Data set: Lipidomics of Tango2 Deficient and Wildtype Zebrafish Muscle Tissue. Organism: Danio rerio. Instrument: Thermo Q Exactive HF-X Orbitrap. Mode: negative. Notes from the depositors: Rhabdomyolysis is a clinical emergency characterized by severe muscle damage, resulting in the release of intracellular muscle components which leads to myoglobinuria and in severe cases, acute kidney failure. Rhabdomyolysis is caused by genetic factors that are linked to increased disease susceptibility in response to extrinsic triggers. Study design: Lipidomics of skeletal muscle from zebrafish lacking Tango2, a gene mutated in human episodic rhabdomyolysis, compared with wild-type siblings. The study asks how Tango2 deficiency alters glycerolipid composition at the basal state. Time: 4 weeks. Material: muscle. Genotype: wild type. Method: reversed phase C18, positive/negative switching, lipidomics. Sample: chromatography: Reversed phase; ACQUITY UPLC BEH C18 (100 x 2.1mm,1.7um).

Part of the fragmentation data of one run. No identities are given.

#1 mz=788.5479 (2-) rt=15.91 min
Mz <- c(60.944, 75.533, 78.958, 132.095, 141.426, 152.996, 220.282, 236.827, 281.249, 283.265, 293.621, 306.538, 327.230, 387.212, 437.270, 482.285, 702.314, 819.970)
h <- c(379, 118, 402, 147, 131, 538, 121, 132, 410, 999, 119, 118, 120, 119, 179, 119, 254, 145)

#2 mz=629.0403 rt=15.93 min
Mz <- c(60.948, 73.028, 94.080, 103.923, 109.060, 609.034, 629.040)
h <- c(27, 10, 9, 10, 10, 22, 999)

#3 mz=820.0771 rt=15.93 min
Mz <- c(60.944, 60.948, 702.812, 702.950, 820.078)
h <- c(260, 152, 135, 161, 999)

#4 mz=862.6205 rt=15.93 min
Mz <- c(60.949, 147.152, 213.014, 417.805, 688.346, 702.834)
h <- c(999, 400, 876, 381, 470, 877)

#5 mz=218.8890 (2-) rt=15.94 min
Mz <- c(54.363, 60.597, 61.987, 85.023, 132.990, 154.992, 158.893, 160.842, 170.987, 174.990, 175.038, 178.993, 190.778, 190.993, 198.982, 199.000, 201.834, 206.046)
h <- c(130, 253, 136, 144, 249, 227, 208, 999, 332, 936, 137, 663, 149, 463, 486, 791, 312, 147)

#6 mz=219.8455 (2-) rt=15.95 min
Mz <- c(60.861, 125.872, 129.866, 159.893, 160.842, 166.866, 184.876, 201.834, 201.879, 202.887, 215.280, 219.846)
h <- c(8, 6, 7, 7, 94, 5, 12, 15, 9, 15, 52, 999)

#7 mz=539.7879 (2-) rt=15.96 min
Mz <- c(60.947, 102.948, 103.919, 118.943, 146.938, 160.191, 162.933, 174.878, 187.942, 190.929, 218.868, 236.880, 264.151, 280.870, 301.704, 352.855, 500.010, 520.013)
h <- c(362, 337, 207, 379, 999, 134, 168, 373, 343, 367, 285, 361, 146, 390, 389, 164, 143, 162)

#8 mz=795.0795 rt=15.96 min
Mz <- c(60.954, 213.015, 271.984, 440.129, 587.473, 613.357, 709.480, 709.623, 723.982, 737.297, 795.082)
h <- c(394, 345, 194, 197, 197, 202, 525, 436, 199, 220, 999)

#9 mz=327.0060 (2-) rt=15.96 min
Mz <- c(60.680, 73.559, 83.959, 84.838, 91.661, 141.158, 216.952, 216.979, 286.992, 288.147, 307.001, 327.006)
h <- c(29, 13, 11, 12, 14, 13, 56, 42, 94, 15, 242, 999)

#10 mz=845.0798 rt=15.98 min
Mz <- c(218.115, 245.806, 457.763, 845.072)
h <- c(999, 153, 170, 548)

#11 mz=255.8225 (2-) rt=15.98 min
Mz <- c(219.846)
h <- c(999)

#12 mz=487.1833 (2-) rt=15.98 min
Mz <- c(56.318, 60.948, 73.040, 85.039, 99.341, 138.726, 173.058, 256.766, 259.107, 284.160, 322.988, 407.003, 426.991, 441.421, 446.984, 487.181)
h <- c(68, 216, 803, 113, 69, 68, 88, 82, 999, 70, 73, 97, 100, 67, 112, 572)

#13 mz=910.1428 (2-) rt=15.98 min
Mz <- c(97.834, 148.291, 159.052, 163.544, 168.709, 188.555, 252.437, 301.656, 307.514, 702.694, 702.818, 910.136)
h <- c(484, 385, 424, 433, 448, 400, 404, 999, 566, 579, 821, 767)

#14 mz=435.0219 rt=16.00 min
Mz <- c(60.947, 152.995, 307.000, 327.004, 347.011, 367.018, 374.987, 395.007, 415.022, 435.023)
h <- c(9, 7, 7, 23, 26, 10, 6, 11, 28, 999)

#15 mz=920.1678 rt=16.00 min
Mz <- c(95.007, 219.036, 228.225, 527.561, 530.762, 920.166)
h <- c(247, 999, 302, 230, 234, 599)

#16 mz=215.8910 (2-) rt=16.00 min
Mz <- c(58.875, 60.595, 61.987, 63.099, 63.303, 82.035, 103.658, 114.850, 125.873, 126.880, 156.894, 157.862, 219.036)
h <- c(49, 80, 61, 46, 53, 45, 45, 49, 999, 62, 68, 288, 185)

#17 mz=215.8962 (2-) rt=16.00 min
Mz <- c(60.881, 61.987, 64.064, 88.957, 108.040, 125.872, 126.881, 131.661, 141.983, 156.895, 157.863, 184.859, 234.797)
h <- c(146, 79, 48, 52, 48, 999, 77, 47, 60, 57, 317, 61, 60)

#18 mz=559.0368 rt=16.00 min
Mz <- c(71.056, 108.983, 114.056, 215.185, 215.211, 242.068, 325.753, 354.236, 431.013, 458.870, 490.043, 519.940, 539.037, 559.036)
h <- c(10, 10, 11, 121, 47, 13, 11, 11, 13, 15, 11, 12, 28, 999)

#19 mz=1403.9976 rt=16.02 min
Mz <- c(152.995, 255.233, 268.112, 281.246, 391.224, 673.486, 818.446, 1001.109, 1037.278)
h <- c(466, 999, 99, 449, 238, 110, 120, 105, 125)

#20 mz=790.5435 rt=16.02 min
Mz <- c(60.947, 78.958, 134.003, 152.995, 182.934, 197.941, 255.233, 283.265, 327.234, 702.593)
h <- c(939, 407, 333, 393, 362, 381, 795, 999, 497, 720)

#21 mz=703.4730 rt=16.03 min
Mz <- c(60.942, 60.945, 78.958, 101.123, 129.878, 153.029, 239.239, 305.044, 375.231, 533.259)
h <- c(329, 293, 999, 155, 161, 159, 912, 187, 853, 178)

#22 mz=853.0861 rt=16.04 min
Mz <- c(60.947, 92.092, 213.015, 301.711, 701.952, 751.362, 818.290, 853.089)
h <- c(81, 37, 87, 65, 45, 39, 43, 999)

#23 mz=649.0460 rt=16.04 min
Mz <- c(60.948, 143.886, 213.015, 300.958, 347.012, 367.018, 387.027, 435.024, 580.049, 629.038, 649.046)
h <- c(34, 10, 36, 11, 10, 22, 22, 187, 24, 28, 999)

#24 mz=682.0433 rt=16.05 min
Mz <- c(92.995, 143.010, 213.015, 229.010, 239.011, 453.034, 650.051, 682.042)
h <- c(41, 170, 348, 55, 62, 999, 81, 431)

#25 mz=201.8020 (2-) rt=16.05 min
Mz <- c(159.893, 164.836, 166.833, 201.802)
h <- c(62, 999, 312, 824)

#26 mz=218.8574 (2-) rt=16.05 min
Mz <- c(56.348, 60.596, 130.889, 132.990, 141.962, 160.842, 170.987, 174.990, 175.037, 178.993, 179.010, 190.993, 198.981, 199.001, 199.019, 201.834, 202.887, 225.760)
h <- c(155, 254, 151, 318, 154, 786, 537, 999, 278, 672, 165, 302, 731, 850, 239, 310, 192, 155)

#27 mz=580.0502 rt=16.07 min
Mz <- c(60.900, 60.945, 60.948, 139.170, 151.159, 192.206, 215.027, 215.052, 215.082, 215.109, 215.145, 215.171, 367.035, 464.830, 491.045, 559.041, 560.044, 580.050)
h <- c(9, 8, 10, 5, 6, 6, 6, 5, 8, 44, 18, 7, 86, 5, 12, 17, 23, 999)

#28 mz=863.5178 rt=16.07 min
Mz <- c(201.180, 213.015, 235.793, 647.203, 857.007)
h <- c(428, 999, 375, 456, 472)

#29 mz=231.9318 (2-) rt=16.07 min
Mz <- c(84.938, 85.945, 99.925, 100.933, 113.941, 115.920, 116.928, 127.869, 129.936, 142.944, 143.951, 144.923, 147.946, 157.931, 175.942, 186.934, 187.942, 218.924)
h <- c(252, 73, 970, 371, 120, 713, 611, 117, 365, 389, 503, 296, 123, 133, 999, 541, 676, 121)

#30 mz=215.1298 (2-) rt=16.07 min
Mz <- c(58.798, 60.593, 63.007, 99.924, 116.995, 125.872, 128.995, 153.128, 157.862, 159.043, 164.982, 166.992, 182.859, 194.987, 195.007, 197.117, 215.129, 219.042)
h <- c(110, 151, 87, 102, 146, 877, 275, 177, 225, 144, 90, 558, 999, 920, 229, 144, 280, 314)

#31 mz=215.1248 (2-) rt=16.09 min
Mz <- c(60.950, 60.954, 78.918, 116.995, 125.873, 126.880, 128.996, 153.128, 157.863, 159.042, 164.995, 166.993, 176.069, 182.859, 187.000, 194.988, 195.007, 219.162)
h <- c(187, 139, 101, 129, 903, 120, 291, 204, 318, 149, 101, 397, 100, 999, 126, 970, 262, 100)

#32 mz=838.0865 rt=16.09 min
Mz <- c(60.946, 78.958, 115.903, 141.069, 152.995, 167.844, 283.265, 284.270, 348.214, 564.383, 652.810, 701.966, 838.086)
h <- c(521, 322, 190, 226, 377, 203, 514, 250, 243, 228, 237, 321, 999)

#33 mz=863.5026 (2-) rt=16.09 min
Mz <- c(60.626, 60.629, 68.233, 72.936, 76.640, 77.866, 87.511, 107.033, 201.750, 213.014, 218.075, 299.351, 381.582, 591.202, 817.408)
h <- c(218, 205, 145, 162, 159, 152, 213, 157, 165, 241, 999, 182, 163, 206, 197)

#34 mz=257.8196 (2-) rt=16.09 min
Mz <- c(219.845, 221.842)
h <- c(450, 999)

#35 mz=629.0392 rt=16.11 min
Mz <- c(60.948, 61.915, 120.006, 170.191, 264.239, 341.336, 416.025, 461.002, 481.008, 501.013, 521.023, 609.031, 629.039)
h <- c(26, 8, 11, 10, 11, 12, 14, 10, 13, 16, 13, 26, 999)

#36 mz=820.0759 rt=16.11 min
Mz <- c(60.947, 69.995, 74.073, 80.884, 280.173, 281.249, 301.703, 338.026, 338.073, 460.744, 549.899, 702.810, 820.078)
h <- c(307, 113, 125, 123, 130, 116, 428, 150, 130, 123, 125, 210, 999)

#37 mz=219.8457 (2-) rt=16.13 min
Mz <- c(60.947, 129.866, 159.893, 160.842, 184.876, 201.835, 201.879, 202.887, 219.846)
h <- c(9, 6, 9, 92, 9, 15, 9, 14, 999)

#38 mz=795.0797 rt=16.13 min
Mz <- c(117.139, 218.867, 218.892, 321.877, 348.935, 515.387, 795.077)
h <- c(214, 380, 489, 225, 180, 211, 999)

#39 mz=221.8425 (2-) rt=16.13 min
Mz <- c(60.860, 60.863, 99.925, 118.899, 121.029, 141.867, 162.839, 176.837, 176.905, 186.873, 202.886, 203.832, 203.875, 204.884, 215.273, 215.298, 219.845, 221.842)
h <- c(9, 10, 10, 10, 7, 8, 123, 89, 9, 11, 8, 27, 12, 17, 50, 17, 11, 999)

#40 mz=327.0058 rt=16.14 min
Mz <- c(67.892, 216.965, 240.990, 266.987, 278.988, 286.991, 307.001, 309.246, 327.006)
h <- c(16, 119, 23, 20, 18, 92, 222, 17, 999)

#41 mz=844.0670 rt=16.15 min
Mz <- c(60.947, 61.987, 68.084, 73.976, 92.107, 159.808, 178.106, 701.378, 844.068)
h <- c(999, 393, 403, 384, 469, 410, 375, 735, 788)

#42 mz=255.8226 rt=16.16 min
Mz <- c(219.846)
h <- c(999)

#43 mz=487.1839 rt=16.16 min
Mz <- c(60.952, 60.955, 73.040, 173.057, 218.079, 259.107, 360.071, 394.130, 426.987, 487.183)
h <- c(155, 74, 713, 87, 72, 999, 67, 72, 100, 726)

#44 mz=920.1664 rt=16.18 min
Mz <- c(215.896, 274.711, 455.772, 768.098, 920.161)
h <- c(999, 90, 96, 106, 228)

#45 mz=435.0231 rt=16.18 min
Mz <- c(152.995, 215.211, 215.237, 327.005, 347.013, 367.018, 374.992, 395.001, 415.019, 435.023)
h <- c(13, 35, 22, 27, 23, 9, 7, 9, 24, 999)

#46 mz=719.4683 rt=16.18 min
Mz <- c(60.946, 78.958, 152.995, 255.233, 576.540, 671.725, 702.600)
h <- c(404, 455, 617, 999, 170, 157, 320)

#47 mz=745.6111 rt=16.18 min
Mz <- c(60.944, 75.925, 78.958, 152.996, 196.124, 248.006, 255.233, 281.249, 702.702)
h <- c(441, 159, 478, 509, 142, 163, 185, 999, 196)

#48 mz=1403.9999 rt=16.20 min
Mz <- c(118.087, 152.996, 165.951, 255.233, 281.247, 391.226, 504.933, 673.484, 701.639, 1245.336)
h <- c(101, 428, 105, 999, 417, 213, 115, 246, 151, 116)

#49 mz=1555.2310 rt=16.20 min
Mz <- c(215.302, 239.376, 301.701, 758.270, 1304.920, 1555.209)
h <- c(999, 71, 120, 77, 73, 83)

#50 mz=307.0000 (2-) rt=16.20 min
Mz <- c(60.665, 65.537, 75.695, 96.959, 101.454, 134.276, 162.839, 167.117, 183.872, 217.234, 217.260, 240.991, 266.988, 286.992, 287.023, 301.702, 307.000, 319.400)
h <- c(29, 20, 20, 38, 23, 21, 22, 20, 19, 125, 26, 37, 73, 292, 20, 33, 999, 20)

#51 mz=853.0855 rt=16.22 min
Mz <- c(60.002, 60.946, 124.836, 213.015, 240.914, 301.704, 340.760, 367.936, 453.054, 540.248, 553.445, 853.088)
h <- c(86, 301, 100, 195, 97, 198, 107, 106, 90, 105, 105, 999)

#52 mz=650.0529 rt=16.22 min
Mz <- c(60.946, 174.009, 213.014, 245.784, 328.014, 329.023, 348.020, 367.022, 368.027, 435.023, 436.027, 453.039, 535.631, 581.046, 629.072, 630.043, 650.051)
h <- c(59, 30, 182, 21, 38, 24, 27, 76, 37, 99, 105, 29, 24, 31, 24, 42, 999)

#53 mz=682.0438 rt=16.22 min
Mz <- c(143.011, 213.014, 229.010, 239.012, 383.030, 453.034, 650.054, 682.042)
h <- c(234, 390, 41, 49, 38, 999, 106, 451)

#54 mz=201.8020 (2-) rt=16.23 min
Mz <- c(159.893, 164.836, 166.833, 201.802)
h <- c(80, 999, 312, 850)

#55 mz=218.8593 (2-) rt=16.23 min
Mz <- c(60.596, 61.987, 132.991, 146.714, 160.842, 167.578, 168.350, 170.987, 174.990, 175.038, 178.993, 179.011, 190.993, 198.982, 199.000, 199.018, 201.835, 225.187)
h <- c(222, 139, 237, 128, 775, 119, 135, 548, 999, 224, 466, 145, 405, 561, 700, 165, 198, 125)

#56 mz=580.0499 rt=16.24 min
Mz <- c(60.897, 60.902, 60.947, 139.826, 215.088, 215.120, 215.154, 278.091, 320.917, 367.036, 471.033, 481.550, 491.047, 559.036, 560.043, 580.050)
h <- c(5, 8, 9, 5, 12, 49, 11, 5, 6, 95, 8, 6, 11, 18, 15, 999)

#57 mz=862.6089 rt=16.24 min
Mz <- c(158.026, 190.012, 213.015)
h <- c(494, 503, 999)

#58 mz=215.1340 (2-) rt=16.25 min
Mz <- c(60.652, 62.940, 65.041, 69.256, 80.916, 125.872, 128.995, 153.128, 157.862, 159.042, 166.992, 182.860, 194.987, 195.006, 197.117, 217.445, 217.471, 224.752)
h <- c(162, 85, 83, 93, 99, 999, 213, 149, 290, 238, 453, 913, 891, 167, 99, 382, 218, 104)

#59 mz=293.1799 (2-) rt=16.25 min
Mz <- c(60.651, 96.959, 146.286, 163.376, 178.993, 187.892, 193.159, 217.447, 244.984, 249.188, 252.989, 272.997, 280.154, 293.180)
h <- c(20, 506, 16, 17, 18, 15, 19, 111, 29, 18, 61, 56, 15, 999)

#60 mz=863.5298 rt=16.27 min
Mz <- c(213.013, 219.051, 219.075, 344.957, 346.658, 372.673, 559.065)
h <- c(671, 506, 999, 423, 319, 334, 326)

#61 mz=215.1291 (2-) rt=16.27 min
Mz <- c(54.526, 60.945, 65.208, 68.950, 122.893, 125.872, 128.995, 153.127, 157.863, 159.042, 166.993, 182.860, 194.988, 195.006, 209.663, 215.129, 219.038, 219.069)
h <- c(85, 125, 92, 87, 95, 926, 245, 130, 284, 202, 474, 999, 880, 197, 95, 314, 248, 120)

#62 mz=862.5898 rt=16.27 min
Mz <- c(60.948, 213.014, 800.096)
h <- c(836, 999, 452)

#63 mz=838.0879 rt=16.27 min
Mz <- c(60.951, 60.954, 94.098, 152.995, 283.265, 325.663, 499.818, 642.855, 709.067, 838.083)
h <- c(368, 399, 240, 472, 290, 229, 243, 251, 389, 999)

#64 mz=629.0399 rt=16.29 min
Mz <- c(58.953, 60.949, 77.054, 378.409, 501.013, 609.034, 629.040)
h <- c(11, 26, 10, 10, 15, 24, 999)

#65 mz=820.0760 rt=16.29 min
Mz <- c(75.048, 140.926, 156.979, 170.022, 219.073, 242.074, 278.791, 820.073)
h <- c(146, 131, 151, 181, 599, 148, 138, 999)

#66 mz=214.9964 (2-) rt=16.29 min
Mz <- c(54.284, 101.496, 116.995, 125.872, 128.995, 153.129, 157.863, 159.043, 164.996, 166.992, 171.103, 182.860, 194.988, 195.007, 197.117, 214.994, 219.058, 219.083)
h <- c(55, 56, 64, 499, 160, 78, 75, 78, 64, 324, 80, 654, 562, 109, 117, 999, 107, 102)

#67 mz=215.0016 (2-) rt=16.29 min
Mz <- c(53.569, 60.946, 60.949, 62.846, 63.300, 116.995, 125.873, 128.995, 157.863, 159.042, 162.715, 164.996, 166.992, 182.860, 194.988, 195.006, 219.053, 219.081)
h <- c(93, 162, 119, 103, 96, 139, 837, 248, 266, 154, 113, 106, 465, 999, 890, 135, 193, 103)

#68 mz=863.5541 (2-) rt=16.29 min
Mz <- c(60.943, 76.750, 80.986, 121.040, 143.307, 165.863, 184.730, 213.015, 429.059, 497.612, 701.582, 728.074)
h <- c(923, 492, 503, 499, 522, 507, 541, 999, 527, 593, 698, 548)

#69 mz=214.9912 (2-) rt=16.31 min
Mz <- c(60.948, 65.968, 108.680, 116.995, 125.873, 127.868, 128.995, 153.128, 157.863, 159.042, 164.996, 166.992, 171.102, 182.860, 194.987, 195.007, 197.117, 214.994)
h <- c(129, 69, 73, 79, 518, 75, 157, 67, 182, 109, 77, 316, 89, 731, 576, 166, 85, 999)

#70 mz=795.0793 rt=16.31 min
Mz <- c(60.950, 60.954, 61.987, 78.958, 157.126, 708.789, 795.079)
h <- c(374, 361, 206, 229, 200, 580, 999)

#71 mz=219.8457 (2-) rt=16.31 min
Mz <- c(60.598, 129.866, 159.893, 160.842, 174.842, 184.876, 201.835, 201.879, 202.887, 219.845)
h <- c(6, 12, 11, 103, 6, 16, 28, 9, 14, 999)

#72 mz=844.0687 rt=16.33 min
Mz <- c(60.946, 60.949, 154.109, 179.203, 588.479, 600.574, 701.766)
h <- c(999, 998, 710, 686, 695, 748, 964)

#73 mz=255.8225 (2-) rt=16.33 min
Mz <- c(219.845)
h <- c(999)

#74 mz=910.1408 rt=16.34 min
Mz <- c(273.760, 386.668, 569.099, 589.417, 631.276, 698.409)
h <- c(757, 837, 999, 775, 923, 839)
